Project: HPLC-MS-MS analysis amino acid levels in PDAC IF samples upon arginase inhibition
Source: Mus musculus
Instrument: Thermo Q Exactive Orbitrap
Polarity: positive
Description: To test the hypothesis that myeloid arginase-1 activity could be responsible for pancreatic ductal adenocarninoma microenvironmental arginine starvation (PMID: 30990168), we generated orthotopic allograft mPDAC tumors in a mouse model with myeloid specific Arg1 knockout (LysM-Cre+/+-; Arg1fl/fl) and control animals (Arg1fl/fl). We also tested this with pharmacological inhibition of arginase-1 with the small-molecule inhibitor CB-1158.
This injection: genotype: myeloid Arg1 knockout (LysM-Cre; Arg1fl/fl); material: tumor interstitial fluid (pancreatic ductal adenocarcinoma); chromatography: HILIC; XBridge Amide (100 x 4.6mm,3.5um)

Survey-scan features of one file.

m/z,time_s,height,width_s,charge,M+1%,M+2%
214.1411,369,3.3e4,10,-,-,-
209.9870,369,2.8e4,9,-,-,-
247.0037,369,2.7e4,6,-,-,-
203.2229,371,4.6e5,10,-,-,-
174.1852,371,3.7e5,7,-,-,-
129.1385,371,3.6e5,9,-,-,-
215.2229,371,3.5e5,10,1,12,-
246.2062,371,3.4e5,16,1,15,-
360.2739,371,1.6e5,7,1,29,-
358.2694,371,1.2e5,7,-,-,-
416.3225,371,8.7e4,7,-,-,-
112.1121,371,5.9e4,10,-,-,-
312.2165,371,5.6e4,10,-,-,-
165.1135,371,4.8e4,152,-,-,-
147.1622,371,4.4e4,7,-,-,-
223.2730,371,4.4e4,7,-,-,-
154.2151,371,3.2e4,7,-,-,-
125.0902,371,2.8e4,37,-,-,-
230.2112,371,2.7e4,13,-,-,-
238.9872,371,2.6e4,9,-,-,-
158.1651,372,4.2e5,10,1,8,-
300.2774,372,1.8e5,7,2,41,-
156.9983,372,1.2e5,9,-,-,-
154.0861,372,5.1e4,16,-,-,-
188.1755,372,5.0e4,10,-,-,-
338.9666,372,3.7e4,9,-,-,-
436.9441,372,3.0e4,6,-,-,-
174.9703,372,2.8e4,7,-,-,-
200.0077,372,2.7e4,13,-,-,-
279.9587,372,2.6e4,12,-,-,-
172.9723,374,4.8e5,9,-,-,-
188.9461,374,3.6e5,10,-,-,-
175.0477,374,1.9e5,6,-,-,-
358.2582,374,1.3e5,9,-,-,-
232.9933,374,1.2e5,9,-,-,-
217.0194,374,1.1e5,7,-,-,-
300.2277,374,9.1e4,9,-,-,-
463.2302,374,6.7e4,9,-,-,-
190.9444,374,5.8e4,9,-,-,-
407.0626,374,5.2e4,6,-,-,-
